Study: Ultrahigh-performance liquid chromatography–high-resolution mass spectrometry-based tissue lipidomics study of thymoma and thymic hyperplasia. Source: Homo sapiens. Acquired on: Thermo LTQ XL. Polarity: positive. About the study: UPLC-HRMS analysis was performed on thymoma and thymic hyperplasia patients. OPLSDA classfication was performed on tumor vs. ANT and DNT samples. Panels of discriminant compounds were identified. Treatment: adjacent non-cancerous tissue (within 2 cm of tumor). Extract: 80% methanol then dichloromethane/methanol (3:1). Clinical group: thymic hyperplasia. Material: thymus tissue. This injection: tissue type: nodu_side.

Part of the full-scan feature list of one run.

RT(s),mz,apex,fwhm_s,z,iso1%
59,102.127,2.2e5,4,-,-
59,380.336,2.0e5,5,1,14
59,454.292,1.7e5,5,1,13
59,121.122,1.1e5,42,-,-
60,480.308,1.2e6,7,1,23
60,446.419,1.1e5,5,1,13
61,402.394,7.6e5,5,1,22
61,336.310,2.6e5,6,1,12
61,364.341,1.2e5,6,1,11
61,326.377,7.6e4,5,1,12
61,482.404,7.2e4,6,1,19
61,328.320,7.1e4,5,1,17
62,438.378,1.1e5,5,1,12
62,292.284,8.4e4,5,1,8
63,358.367,2.1e6,6,1,24
64,554.175,5.2e5,5,1,42
64,582.206,3.2e5,5,1,38
64,280.263,2.1e5,7,1,16
64,394.352,9.9e4,5,1,10
65,512.336,3.7e5,8,1,28
67,399.394,8.5e5,5,1,25
67,354.336,6.3e5,6,1,22
67,102.127,2.9e5,7,-,-
69,460.268,3.1e5,16,1,20
69,544.361,1.2e5,18,-,-
70,102.127,2.7e5,6,1,6
70,572.393,2.5e5,8,1,27
70,177.033,1.1e5,27,-,-
70,113.107,7.6e4,30,-,-
72,431.384,3.6e5,5,1,20
74,524.370,4.1e5,7,1,24
74,228.195,1.7e5,10,1,8
74,448.184,7.5e4,5,1,10
75,428.409,8.6e4,5,1,14
76,282.279,8.5e5,8,1,18
76,563.550,6.2e5,7,1,36
76,299.305,1.3e5,9,1,13
78,482.323,2.2e5,5,1,15
78,507.270,7.3e4,6,1,18
78,304.260,7.0e4,5,1,11
79,691.528,2.4e5,4,1,22
79,685.518,1.7e5,5,1,30
79,244.190,1.4e5,10,1,8
79,353.265,1.2e5,4,1,9
79,408.307,9.3e4,5,1,14
80,348.310,7.8e4,5,1,11
80,401.247,7.8e4,8,1,14
81,527.335,9.3e4,9,1,22
81,132.101,7.3e4,14,1,4
84,572.393,3.2e5,10,1,35
85,102.127,2.7e5,7,-,-
85,460.268,1.3e5,12,1,18
86,628.194,3.0e5,7,1,55
86,656.225,1.7e5,7,1,46
87,334.310,1.7e5,10,1,18
88,379.368,1.1e5,9,1,14
93,102.127,2.6e5,5,1,7
94,177.033,1.2e5,16,-,-
94,113.107,8.7e4,13,-,-
94,132.101,7.2e4,17,-,-
95,102.127,2.8e5,9,1,6
95,174.160,7.8e4,85,-,-
98,118.086,8.1e4,12,-,-
99,102.127,2.6e5,5,-,-
100,102.127,2.7e5,5,-,-
102,102.127,2.6e5,8,-,-
102,500.466,1.5e5,7,1,24
102,177.033,1.2e5,27,-,-
105,118.086,7.9e4,16,-,-
105,132.101,7.3e4,10,-,-
106,284.294,8.1e4,7,1,11
107,310.310,1.6e5,8,1,17
107,593.596,7.1e4,6,1,27
108,619.612,9.4e4,7,1,29
110,391.283,1.5e5,14,1,16
111,436.341,1.8e5,8,1,21
111,113.107,7.6e4,10,1,5
113,456.440,2.7e6,9,1,32
113,132.101,7.0e4,4,-,-
115,381.383,1.1e5,9,1,14
116,671.644,2.5e5,5,1,40
117,336.325,6.4e5,8,1,24
117,353.352,8.0e4,8,1,15
120,741.581,1.4e5,7,1,31
120,429.278,7.8e4,11,1,13
123,770.667,1.9e5,9,1,33
123,132.101,7.1e4,10,-,-
124,102.127,1.8e5,5,-,-
124,113.107,7.9e4,3,-,-
126,118.086,8.0e4,3,-,-
128,102.127,2.7e5,7,-,-
132,118.086,7.8e4,7,-,-
133,102.127,2.8e5,7,-,-
135,962.672,3.8e5,9,1,60
135,934.640,1.7e5,9,1,49
137,538.143,2.5e5,9,1,42
138,566.174,9.6e4,8,1,30
138,115.122,7.0e4,7,1,5
139,118.086,7.8e4,8,-,-
139,311.013,7.6e4,91,-,-
142,102.127,2.6e5,5,-,-
144,702.212,9.7e4,8,1,41
146,102.127,2.7e5,6,-,-
147,113.107,9.5e4,8,-,-
149,102.127,2.6e5,5,-,-
149,174.160,7.7e4,6,-,-
152,102.127,2.8e5,7,1,6
154,113.107,1.0e5,10,1,5
154,118.086,8.3e4,18,-,-
154,115.122,7.5e4,27,-,-
155,102.127,2.8e5,4,1,6
157,177.033,1.2e5,25,-,-
158,102.127,2.7e5,4,-,-
159,528.497,1.5e5,11,1,27
161,102.127,2.6e5,8,-,-
161,113.107,9.9e4,19,-,-
165,174.160,7.5e4,12,-,-
170,102.127,2.7e5,9,-,-
174,697.656,2.5e5,8,1,34
175,355.368,8.7e5,12,1,23
175,360.323,4.1e5,8,1,18
175,735.654,2.2e5,7,1,39
176,675.677,1.1e7,11,1,50
176,338.341,5.5e6,12,1,25
176,484.471,2.7e6,17,1,33
176,102.127,9.2e4,6,-,-
176,777.700,7.6e4,8,1,55
180,102.127,1.5e5,6,-,-
181,383.399,2.3e5,12,1,16
188,113.107,8.7e4,4,-,-
189,102.127,2.7e5,9,-,-
191,102.127,2.6e5,6,-,-
193,177.033,1.2e5,11,-,-
193,115.122,7.9e4,11,-,-
193,118.086,7.8e4,16,-,-
194,102.127,2.7e5,5,-,-
194,174.160,8.0e4,22,-,-
196,111.091,7.6e4,31,1,5
196,132.101,7.4e4,12,-,-
201,113.107,1.0e5,19,-,-
204,102.127,2.7e5,5,-,-
209,102.127,2.9e5,7,-,-
209,118.086,8.1e4,13,-,-
210,177.033,1.2e5,35,-,-
210,113.107,1.0e5,10,-,-
210,174.160,8.1e4,8,-,-
210,111.091,7.0e4,21,-,-
212,115.122,7.4e4,8,-,-
215,102.127,2.8e5,10,-,-
215,174.160,8.2e4,17,-,-
220,612.162,2.2e5,14,1,50
221,102.127,2.9e5,11,-,-
225,556.528,1.7e5,11,1,31
229,102.127,2.8e5,5,-,-
229,113.107,9.8e4,11,-,-
232,102.127,3.1e5,7,-,-
232,115.122,7.9e4,18,1,5
233,118.086,8.2e4,14,-,-
237,102.127,2.9e5,7,-,-
238,118.086,8.4e4,11,-,-
239,698.498,1.7e5,8,1,36
240,113.107,9.7e4,6,-,-
243,174.160,8.0e4,18,-,-
245,102.127,3.1e5,13,-,-
245,115.122,7.1e4,11,-,-
248,448.390,9.0e4,10,1,20
250,556.529,1.1e6,9,1,37
250,429.372,2.6e5,8,1,28
251,115.122,7.4e4,10,-,-
253,102.127,3.1e5,6,-,-
253,174.160,7.9e4,8,-,-
254,177.033,1.1e5,18,-,-
254,436.341,1.0e5,65,1,16
255,476.409,1.6e5,7,1,24
255,431.351,7.9e4,7,1,14
256,102.127,3.1e5,5,-,-
258,429.404,7.1e4,60,1,17
259,174.160,8.2e4,14,-,-
265,512.503,1.5e7,10,1,36
266,121.122,9.1e4,7,-,-
267,340.357,7.1e4,6,1,15
269,512.489,1.0e5,6,-,-
272,177.033,1.1e5,4,-,-
273,538.517,9.6e4,16,1,24
274,462.146,4.1e5,11,1,37
274,132.101,7.2e4,13,-,-
275,102.127,3.2e5,8,-,-
275,121.122,8.2e4,37,-,-
277,113.107,9.7e4,7,-,-
278,177.033,1.1e5,10,-,-
280,118.086,8.4e4,7,-,-
280,174.160,8.2e4,13,-,-
281,102.127,3.4e5,10,-,-
283,429.404,8.4e4,78,-,-
284,113.107,9.8e4,10,-,-
285,118.086,8.4e4,15,-,-
288,177.033,1.1e5,9,-,-
288,174.160,8.9e4,17,-,-
288,132.101,7.1e4,22,-,-
291,113.107,9.3e4,7,-,-
292,436.341,1.1e5,78,1,19
293,102.127,3.4e5,14,1,7
293,686.181,1.2e5,12,1,47
299,102.127,3.1e5,6,-,-
300,174.160,7.9e4,15,-,-
305,584.560,1.9e5,8,1,33
307,526.518,1.1e5,8,1,25
311,174.160,8.6e4,9,-,-
317,121.122,8.0e4,18,-,-
318,102.127,3.5e5,6,-,-
318,145.169,7.5e4,27,-,-
319,726.529,9.6e4,7,1,35
320,118.086,8.4e4,18,-,-
323,102.127,3.4e5,9,-,-
325,369.351,7.7e4,5,1,20
326,536.502,1.6e5,8,1,26
326,177.033,1.2e5,37,1,3
330,102.127,3.3e5,4,-,-
331,177.033,1.4e5,8,1,3
332,237.091,1.8e5,521,-,-
332,311.013,1.3e5,99,1,5
332,416.364,1.1e5,11,1,19
332,250.956,8.3e4,78,1,3
334,806.569,6.4e5,11,1,49
334,102.127,3.4e5,8,-,-
335,584.560,1.0e6,10,1,38
336,118.086,9.0e4,14,-,-
337,756.552,1.0e5,13,1,28
338,102.127,3.4e5,4,-,-
338,780.552,9.4e4,8,1,34
338,121.122,9.0e4,15,-,-
338,132.101,7.1e4,21,-,-
339,145.169,7.7e4,15,-,-
340,102.127,3.2e5,4,-,-
340,369.351,8.2e4,9,1,15
343,689.558,8.4e4,7,1,26
343,118.086,8.3e4,6,-,-
346,174.160,8.7e4,20,-,-
346,145.169,7.4e4,16,-,-
347,113.107,8.4e4,6,-,-
347,118.086,8.2e4,7,-,-
349,782.569,3.3e5,10,1,43
354,132.101,7.3e4,35,-,-
356,540.534,1.3e7,11,1,37
358,121.122,1.0e5,6,-,-
362,102.127,3.1e5,7,-,-
364,121.122,9.9e4,16,-,-
366,536.165,3.2e6,14,1,51
366,145.169,7.0e4,12,-,-
369,102.127,3.2e5,6,-,-
374,174.160,8.6e4,37,-,-
374,113.107,8.3e4,7,-,-
376,102.127,3.2e5,8,-,-
378,806.569,2.5e5,10,1,40
378,121.122,8.3e4,13,-,-
381,113.107,8.3e4,16,-,-
382,145.169,7.1e4,5,1,4
383,102.127,3.2e5,9,-,-
383,177.033,1.1e5,8,-,-
385,145.169,7.3e4,16,-,-
387,436.341,7.4e4,66,-,-
389,102.127,3.2e5,5,-,-
389,177.033,1.0e5,6,-,-
389,118.086,8.5e4,16,-,-
391,102.127,3.5e5,13,-,-
391,113.107,7.9e4,19,-,-
397,703.575,3.3e6,13,1,44
398,706.537,1.4e5,11,1,27
399,121.122,9.3e4,20,-,-
399,118.086,7.7e4,16,-,-
402,102.127,2.7e5,8,-,-
402,132.101,7.0e4,21,-,-
408,732.553,2.7e5,25,-,-
409,782.570,3.8e6,13,1,49
410,121.122,9.4e4,6,-,-
414,808.585,1.0e6,13,1,51
414,733.556,1.0e5,23,1,15
414,121.122,9.2e4,4,-,-
414,113.107,7.7e4,16,-,-
415,177.033,1.1e5,10,-,-
417,538.518,3.0e5,11,1,36
417,118.086,8.3e4,25,-,-
420,102.127,3.1e5,16,-,-
424,102.127,2.7e5,4,-,-
427,834.598,1.0e5,11,-,-
430,758.570,7.2e6,14,1,47
430,121.122,1.1e5,19,-,-
434,700.571,1.1e5,9,1,31
437,784.584,1.7e6,14,1,49
438,740.522,2.0e5,12,1,33
439,102.127,2.9e5,20,-,-
441,118.085,7.8e4,10,-,-
443,705.590,3.9e5,14,1,39
443,766.537,1.9e5,11,1,35
443,113.107,7.7e4,8,-,-
446,102.127,3.0e5,9,-,-
446,612.591,2.9e5,12,1,36
449,102.127,2.9e5,3,-,-
450,429.404,7.4e4,108,-,-
452,904.590,2.0e5,11,1,43
452,177.033,1.1e5,34,-,-
453,102.127,3.1e5,6,-,-
454,113.107,7.8e4,12,-,-
455,102.127,3.1e5,4,-,-
460,716.521,1.3e5,11,1,27
461,785.588,5.7e5,15,1,22
461,720.552,7.2e4,11,1,29
462,121.122,9.2e4,23,-,-
464,102.127,2.9e5,6,-,-
466,118.086,8.2e4,9,-,-
468,810.600,2.6e5,12,1,42
468,742.537,1.1e5,10,1,30
468,113.107,8.3e4,11,-,-
471,102.127,2.8e5,4,-,-
476,610.184,5.3e6,13,1,58
476,638.213,1.6e5,12,1,40
477,568.565,4.5e6,14,1,40
477,102.127,3.2e5,10,-,-
478,118.086,7.6e4,12,-,-
479,121.122,1.0e5,20,-,-
482,177.033,1.0e5,7,-,-
483,102.127,3.3e5,6,-,-
484,768.589,2.0e5,14,1,31
485,794.605,2.6e5,13,1,42
485,174.160,9.1e4,147,-,-
486,113.107,7.9e4,12,-,-
489,102.127,3.3e5,9,-,-
491,113.107,8.0e4,7,-,-
494,594.581,4.7e5,12,1,40
495,102.127,3.2e5,14,-,-
495,177.033,1.0e5,12,-,-
495,118.086,8.6e4,8,-,-
496,772.583,8.9e4,12,1,31
498,834.600,1.5e5,12,1,40
499,810.600,1.9e5,14,1,34
499,177.033,1.1e5,14,-,-
500,121.122,1.0e5,10,-,-
505,663.453,2.6e5,12,1,40
505,102.127,2.6e5,5,-,-
506,680.480,2.2e6,13,1,49
506,121.122,1.1e5,7,-,-
507,708.511,3.9e6,18,1,49
507,736.542,2.8e5,18,1,45
507,132.101,7.7e4,84,-,-
508,102.127,2.7e5,4,-,-
509,744.589,1.6e5,14,1,32
512,102.127,3.0e5,5,-,-
512,113.107,8.4e4,12,-,-
512,770.603,8.0e4,15,1,34
514,102.127,3.1e5,4,-,-
518,102.127,3.1e5,17,-,-
518,113.107,7.6e4,31,-,-
519,102.127,3.0e5,5,-,-
519,177.033,1.0e5,22,-,-
519,118.086,8.5e4,12,-,-
525,538.518,5.2e5,14,1,35
525,583.576,1.8e5,11,1,31
529,734.570,6.7e6,17,1,44
531,731.607,7.6e5,15,1,41
533,792.551,1.1e5,12,1,38
537,760.585,6.9e6,18,1,47
540,121.122,1.1e5,10,-,-
541,810.601,4.3e6,15,1,51
541,836.614,2.1e5,13,1,38
543,177.033,9.9e4,12,-,-
545,634.539,3.8e5,13,1,35
545,662.571,3.1e5,14,1,38
547,121.122,1.1e5,10,-,-
549,102.127,2.4e5,5,-,-
551,102.127,2.7e5,4,-,-
552,113.107,7.1e4,10,-,-
553,118.086,7.8e4,36,-,-
555,177.033,1.0e5,12,-,-
557,102.127,3.2e5,9,-,-
561,102.127,2.9e5,8,-,-
562,118.085,7.6e4,4,-,-
563,121.122,9.2e4,8,-,-
566,102.127,2.7e5,7,-,-
568,102.127,2.5e5,4,-,-
569,786.601,4.9e6,18,1,49
574,121.122,1.0e5,10,-,-
574,118.085,7.8e4,22,-,-
575,102.127,2.8e5,14,-,-
576,718.537,1.3e5,15,1,30
578,121.122,1.1e5,7,-,-
580,768.554,1.5e6,16,1,49
583,102.127,2.6e5,6,-,-
585,121.122,1.0e5,12,-,-
590,118.086,8.0e4,10,-,-
593,102.127,3.1e5,6,-,-
594,177.033,1.1e5,40,-,-
598,102.127,3.3e5,9,-,-
598,121.122,8.9e4,6,-,-
598,640.622,8.4e4,11,1,30
600,113.107,8.1e4,15,-,-
608,121.122,1.0e5,8,-,-
609,684.204,5.1e6,17,1,66
609,102.127,2.9e5,6,-,-
610,712.233,5.4e5,16,1,63
612,812.617,8.5e5,19,1,50
